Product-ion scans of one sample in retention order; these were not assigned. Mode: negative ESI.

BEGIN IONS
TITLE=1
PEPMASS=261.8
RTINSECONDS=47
126.9 999
END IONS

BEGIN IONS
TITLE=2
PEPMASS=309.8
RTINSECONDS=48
126.9 999
266.8 191
END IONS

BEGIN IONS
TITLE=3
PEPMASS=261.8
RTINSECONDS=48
126.9 999
END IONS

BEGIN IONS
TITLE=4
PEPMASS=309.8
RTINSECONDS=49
126.9 999
266.8 47
END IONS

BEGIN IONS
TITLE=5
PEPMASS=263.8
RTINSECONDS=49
126.9 999
END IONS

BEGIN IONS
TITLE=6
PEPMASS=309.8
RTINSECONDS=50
126.9 999
151.0 53
250.9 47
266.8 50
END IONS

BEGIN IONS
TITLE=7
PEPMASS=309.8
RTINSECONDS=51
126.9 999
END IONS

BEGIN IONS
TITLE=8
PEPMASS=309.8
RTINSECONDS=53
126.9 999
250.9 62
266.8 82
END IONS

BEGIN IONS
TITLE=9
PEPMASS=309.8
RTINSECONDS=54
126.9 999
266.8 139
END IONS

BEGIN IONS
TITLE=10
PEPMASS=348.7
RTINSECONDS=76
142.9 106
144.9 608
186.9 115
188.9 206
229.8 119
239.8 799
241.8 449
267.8 999
268.8 111
269.8 493
END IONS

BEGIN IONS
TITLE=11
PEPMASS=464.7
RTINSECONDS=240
213.9 999
END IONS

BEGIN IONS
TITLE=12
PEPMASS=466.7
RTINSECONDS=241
126.9 999
END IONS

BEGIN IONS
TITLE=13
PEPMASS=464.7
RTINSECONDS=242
126.9 999
END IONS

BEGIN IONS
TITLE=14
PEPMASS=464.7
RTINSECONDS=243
126.9 999
END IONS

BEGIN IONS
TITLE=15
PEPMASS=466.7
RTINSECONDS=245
126.9 847
180.8 999
END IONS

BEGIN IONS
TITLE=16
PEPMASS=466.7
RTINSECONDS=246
126.9 999
END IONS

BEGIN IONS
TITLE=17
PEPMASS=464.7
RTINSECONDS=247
126.9 999
END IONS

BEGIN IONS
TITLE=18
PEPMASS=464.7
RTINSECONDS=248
126.9 904
217.0 999
END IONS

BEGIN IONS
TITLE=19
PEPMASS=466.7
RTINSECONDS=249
120.0 924
126.9 999
END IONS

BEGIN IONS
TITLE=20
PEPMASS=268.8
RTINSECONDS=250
196.8 999
END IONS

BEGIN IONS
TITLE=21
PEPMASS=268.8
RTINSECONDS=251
196.8 999
268.8 500
END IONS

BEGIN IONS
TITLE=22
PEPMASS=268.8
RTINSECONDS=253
196.8 999
END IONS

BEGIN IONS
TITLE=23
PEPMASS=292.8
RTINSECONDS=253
126.9 999
END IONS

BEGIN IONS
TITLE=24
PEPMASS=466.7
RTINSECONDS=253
126.9 999
END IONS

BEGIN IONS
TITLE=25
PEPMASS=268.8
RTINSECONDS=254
126.9 135
196.8 999
END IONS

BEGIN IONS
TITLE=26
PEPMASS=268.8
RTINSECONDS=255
196.8 999
198.8 189
268.8 176
END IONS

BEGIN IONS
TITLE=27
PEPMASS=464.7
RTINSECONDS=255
126.9 999
END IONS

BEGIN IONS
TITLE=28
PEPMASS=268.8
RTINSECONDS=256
194.8 121
196.8 999
198.8 106
268.8 172
END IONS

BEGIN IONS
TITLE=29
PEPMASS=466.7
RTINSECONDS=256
126.9 999
163.0 672
END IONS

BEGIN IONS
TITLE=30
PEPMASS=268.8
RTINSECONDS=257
196.8 999
240.8 146
268.8 158
END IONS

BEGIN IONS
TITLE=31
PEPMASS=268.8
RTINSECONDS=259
196.8 999
197.8 219
268.8 236
END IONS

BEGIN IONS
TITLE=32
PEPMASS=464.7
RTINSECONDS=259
126.9 999
END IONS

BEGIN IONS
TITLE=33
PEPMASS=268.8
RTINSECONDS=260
196.8 999
268.8 123
END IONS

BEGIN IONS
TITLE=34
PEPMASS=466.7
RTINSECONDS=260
126.9 999
END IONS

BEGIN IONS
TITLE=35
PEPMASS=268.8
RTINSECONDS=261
196.8 999
198.8 110
268.8 377
END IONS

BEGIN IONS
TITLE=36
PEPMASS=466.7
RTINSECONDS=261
126.9 999
END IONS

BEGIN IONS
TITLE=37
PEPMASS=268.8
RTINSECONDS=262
196.8 999
198.8 109
END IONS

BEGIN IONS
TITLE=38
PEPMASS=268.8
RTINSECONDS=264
196.8 999
268.8 217
END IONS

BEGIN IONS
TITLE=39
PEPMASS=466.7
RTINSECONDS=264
126.9 999
END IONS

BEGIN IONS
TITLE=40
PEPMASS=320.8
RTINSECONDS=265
259.0 999
END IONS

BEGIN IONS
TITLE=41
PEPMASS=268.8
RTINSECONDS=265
196.8 999
198.8 113
240.8 108
268.8 139
END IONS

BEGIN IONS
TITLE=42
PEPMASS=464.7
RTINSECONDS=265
126.9 999
END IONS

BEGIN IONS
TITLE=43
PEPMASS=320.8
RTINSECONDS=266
126.9 999
END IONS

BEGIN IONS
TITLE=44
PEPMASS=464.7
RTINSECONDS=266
126.9 999
END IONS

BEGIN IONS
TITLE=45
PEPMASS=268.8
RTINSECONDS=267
196.8 999
END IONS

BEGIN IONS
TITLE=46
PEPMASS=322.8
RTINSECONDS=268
126.9 999
END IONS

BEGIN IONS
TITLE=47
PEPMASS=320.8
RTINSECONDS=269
256.9 999
END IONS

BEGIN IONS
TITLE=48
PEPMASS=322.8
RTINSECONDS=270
126.9 999
END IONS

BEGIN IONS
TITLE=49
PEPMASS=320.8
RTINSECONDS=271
182.8 999
END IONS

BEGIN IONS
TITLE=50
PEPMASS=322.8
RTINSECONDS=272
126.9 999
END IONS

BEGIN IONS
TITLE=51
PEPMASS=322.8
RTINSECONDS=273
166.0 999
END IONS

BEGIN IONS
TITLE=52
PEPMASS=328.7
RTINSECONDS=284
160.8 999
END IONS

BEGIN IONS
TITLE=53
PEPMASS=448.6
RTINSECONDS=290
126.9 345
160.8 999
290.8 363
END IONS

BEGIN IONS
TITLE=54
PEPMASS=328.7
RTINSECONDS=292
162.8 999
END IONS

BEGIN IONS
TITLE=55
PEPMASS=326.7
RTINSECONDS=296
158.8 637
160.8 999
182.8 460
184.8 460
END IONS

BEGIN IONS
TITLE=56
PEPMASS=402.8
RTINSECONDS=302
126.9 999
180.8 278
182.8 221
245.9 284
402.8 891
END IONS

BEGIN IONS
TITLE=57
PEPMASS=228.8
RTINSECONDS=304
124.0 999
END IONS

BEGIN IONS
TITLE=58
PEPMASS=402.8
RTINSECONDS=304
126.9 999
158.8 210
402.8 662
END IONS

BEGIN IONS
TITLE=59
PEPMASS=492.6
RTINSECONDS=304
126.9 999
160.8 161
274.8 214
END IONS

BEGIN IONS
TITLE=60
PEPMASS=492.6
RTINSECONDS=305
126.9 999
240.9 195
END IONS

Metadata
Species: Asparagopsis taxiformis
Acquired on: Bruker timsTOF
Preparation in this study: Freeze-dried biomass extracted with DCM:MeOH 2:1, fractionated by VLC (B', D', F', H', I'); Kinetex C18 reversed phase, water/acetonitrile with formic acid gradient, timsTOF Pro 2, negative ESI, DDA.
Sample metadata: sampling year: 2023; material: gametophyte thalli; time: Summer; fractiontype: F'
Study: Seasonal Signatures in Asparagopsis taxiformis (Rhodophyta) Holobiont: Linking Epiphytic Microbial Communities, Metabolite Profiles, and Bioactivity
